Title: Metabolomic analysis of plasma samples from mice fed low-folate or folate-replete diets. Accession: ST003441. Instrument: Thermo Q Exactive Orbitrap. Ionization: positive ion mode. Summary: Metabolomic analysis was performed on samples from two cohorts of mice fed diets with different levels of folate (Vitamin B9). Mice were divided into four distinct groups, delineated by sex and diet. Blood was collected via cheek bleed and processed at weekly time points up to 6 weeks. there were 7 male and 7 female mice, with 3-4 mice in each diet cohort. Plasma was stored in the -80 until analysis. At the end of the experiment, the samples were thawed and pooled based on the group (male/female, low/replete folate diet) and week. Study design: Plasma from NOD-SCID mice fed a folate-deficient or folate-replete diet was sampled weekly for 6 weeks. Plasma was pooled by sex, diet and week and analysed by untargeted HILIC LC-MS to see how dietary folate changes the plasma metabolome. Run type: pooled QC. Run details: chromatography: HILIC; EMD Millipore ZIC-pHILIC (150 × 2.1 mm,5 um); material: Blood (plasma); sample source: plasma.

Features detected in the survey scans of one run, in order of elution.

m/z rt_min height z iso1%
430.302 5.64 6.6e4 - -
120.081 5.66 5.1e5 - -
132.095 5.66 9.0e4 - -
140.071 5.66 7.1e4 - -
303.228 5.66 6.3e4 - -
237.048 5.66 5.8e4 - -
421.173 5.66 5.5e4 - -
322.847 5.68 3.0e5 - -
221.034 5.68 1.8e5 - -
235.050 5.68 1.4e5 - -
223.033 5.68 8.7e4 - -
146.118 5.68 7.4e4 - -
258.108 5.68 5.1e4 - -
209.092 5.70 5.8e5 - -
136.076 5.70 1.8e5 - -
134.106 5.70 1.5e5 - -
747.270 5.70 1.2e5 - -
146.060 5.70 1.1e5 - -
297.153 5.70 8.5e4 - -
144.096 5.70 7.1e4 - -
522.379 5.70 5.3e4 - -
192.066 5.72 3.1e5 - -
132.097 5.72 2.1e5 - -
231.074 5.72 1.1e5 - -
387.153 5.72 9.1e4 - -
371.217 5.72 7.5e4 - -
275.164 5.72 6.3e4 - -
85.028 5.72 6.0e4 - -
429.132 5.72 5.5e4 - -
514.312 5.74 5.8e5 1 24
173.128 5.74 1.5e5 - -
94.065 5.74 5.5e4 - -
138.116 5.76 3.0e5 - -
217.068 5.76 2.7e5 - -
129.105 5.76 2.5e5 - -
154.123 5.76 1.2e5 - -
210.096 5.76 7.3e4 - -
444.270 5.76 6.3e4 - -
116.115 5.76 6.1e4 - -
524.372 5.76 5.7e4 - -
370.233 5.78 3.2e5 - -
221.092 5.78 1.6e5 - -
676.207 5.78 1.2e5 1 54
167.045 5.78 5.8e4 - -
183.083 5.78 5.5e4 - -
176.066 5.80 3.3e5 - -
132.107 5.80 2.1e5 - -
828.417 5.80 1.3e5 - -
182.085 5.80 1.1e5 - -
521.329 5.80 8.1e4 - -
262.144 5.80 6.7e4 - -
316.137 5.80 6.6e4 - -
212.139 5.80 6.0e4 - -
72.081 5.80 5.5e4 - -
195.113 5.80 5.4e4 - -
452.321 5.80 5.3e4 - -
85.028 5.82 3.5e5 - -
129.066 5.82 2.2e5 - -
811.602 5.82 1.9e5 - -
187.058 5.82 1.4e5 - -
137.096 5.82 9.1e4 - -
226.118 5.82 6.7e4 - -
614.179 5.82 5.7e4 - -
377.250 5.82 5.3e4 - -
496.339 5.82 5.3e4 - -
182.092 5.82 5.2e4 - -
252.997 5.82 5.0e4 - -
807.570 5.84 1.1e5 - -
118.094 5.84 7.4e4 - -
148.087 5.84 6.7e4 - -
280.121 5.84 6.4e4 - -
257.165 5.84 5.8e4 - -
216.058 5.84 5.7e4 - -
196.108 5.84 4.9e4 - -
132.097 5.86 1.6e5 - -
303.071 5.86 1.3e5 - -
116.107 5.86 1.2e5 - -
132.061 5.86 9.7e4 - -
164.071 5.86 8.0e4 - -
212.078 5.86 6.8e4 - -
173.081 5.86 6.7e4 - -
336.147 5.86 6.2e4 - -
124.076 5.86 5.8e4 - -
90.063 5.86 5.8e4 - -
127.039 5.88 7.6e4 - -
338.161 5.88 6.9e4 - -
325.053 5.88 5.6e4 - -
809.585 5.88 5.2e4 - -
181.097 5.90 6.8e4 - -
153.066 5.90 6.7e4 - -
150.121 5.90 5.7e4 - -
204.198 5.92 2.4e5 - -
128.954 5.92 2.1e5 - -
228.098 5.92 8.4e4 - -
142.123 5.92 7.0e4 - -
421.322 5.92 6.7e4 - -
876.796 5.92 6.6e4 - -
250.988 5.92 6.5e4 - -
244.933 5.92 6.3e4 - -
204.200 5.94 2.8e5 - -
151.144 5.94 1.8e5 - -
100.112 5.94 1.4e5 - -
173.137 5.94 1.3e5 - -
318.169 5.94 7.2e4 - -
249.123 5.94 7.2e4 - -
283.165 5.94 6.5e4 - -
89.079 5.94 5.6e4 - -
246.134 5.96 7.6e4 - -
196.061 5.96 6.2e4 - -
71.085 5.96 5.1e4 - -
112.050 5.98 5.1e5 - -
205.121 5.98 2.6e5 - -
167.081 5.98 2.2e5 - -
212.081 5.98 2.1e5 - -
396.915 5.98 1.6e5 - -
391.960 5.98 1.2e5 - -
194.886 5.98 9.5e4 - -
167.107 5.98 8.4e4 - -
256.263 5.98 7.4e4 - -
100.039 5.98 7.2e4 - -
182.118 5.98 5.7e4 - -
136.022 6.00 1.9e5 - -
157.097 6.00 8.5e4 - -
319.054 6.00 8.5e4 - -
212.164 6.00 7.9e4 - -
137.071 6.00 6.5e4 - -
204.133 6.02 5.8e5 1 10
276.196 6.02 4.6e5 - -
186.112 6.02 2.2e5 - -
102.091 6.02 1.3e5 - -
434.038 6.02 1.2e5 - -
203.122 6.02 9.8e4 - -
401.247 6.02 9.3e4 - -
204.092 6.02 8.2e4 - -
166.975 6.02 7.7e4 - -
72.044 6.02 5.9e4 - -
833.757 6.02 5.7e4 - -
182.092 6.02 5.5e4 - -
133.086 6.02 5.4e4 - -
168.090 6.04 5.4e5 - -
172.170 6.04 3.8e5 - -
84.044 6.04 3.2e5 - -
121.028 6.04 1.9e5 - -
160.133 6.04 1.4e5 - -
204.139 6.04 1.2e5 - -
170.118 6.04 1.1e5 - -
204.103 6.04 9.1e4 - -
115.087 6.04 7.3e4 - -
474.893 6.04 6.5e4 - -
326.086 6.04 5.1e4 - -
253.180 6.04 4.9e4 - -
212.084 6.06 5.8e5 - -
271.140 6.06 5.8e5 1 14
204.045 6.06 3.0e5 - -
204.136 6.06 2.9e5 - -
139.050 6.06 2.1e5 - -
137.040 6.06 9.9e4 - -
145.061 6.06 9.6e4 - -
96.064 6.06 8.9e4 - -
250.074 6.06 7.4e4 - -
184.058 6.06 6.8e4 - -
252.997 6.06 6.2e4 - -
125.096 6.06 6.0e4 - -
122.096 6.06 5.3e4 - -
504.861 6.06 5.2e4 - -
237.123 6.06 4.8e4 - -
85.076 6.08 1.9e5 - -
158.081 6.08 1.6e5 - -
168.077 6.08 1.4e5 - -
137.027 6.08 1.0e5 - -
428.204 6.08 1.0e5 - -
136.064 6.08 9.7e4 - -
134.118 6.08 8.5e4 - -
462.146 6.08 6.6e4 - -
150.066 6.08 6.0e4 - -
245.113 6.08 5.6e4 - -
210.079 6.10 1.2e5 - -
145.979 6.10 6.9e4 - -
138.116 6.12 3.0e5 - -
828.082 6.12 1.9e5 - -
137.050 6.12 1.4e5 - -
382.876 6.12 1.4e5 - -
193.155 6.12 1.3e5 - -
184.108 6.12 1.2e5 - -
212.897 6.12 1.1e5 - -
421.199 6.12 9.9e4 - -
167.045 6.12 8.2e4 - -
131.090 6.12 6.8e4 - -
171.109 6.12 5.9e4 - -
400.244 6.14 3.3e5 - -
184.064 6.14 2.0e5 - -
106.086 6.14 1.9e5 - -
240.142 6.14 1.6e5 - -
91.107 6.14 1.6e5 - -
215.103 6.14 1.5e5 - -
127.073 6.14 1.1e5 - -
293.075 6.14 1.1e5 - -
98.984 6.14 9.4e4 - -
183.083 6.14 9.2e4 - -
168.065 6.14 8.9e4 - -
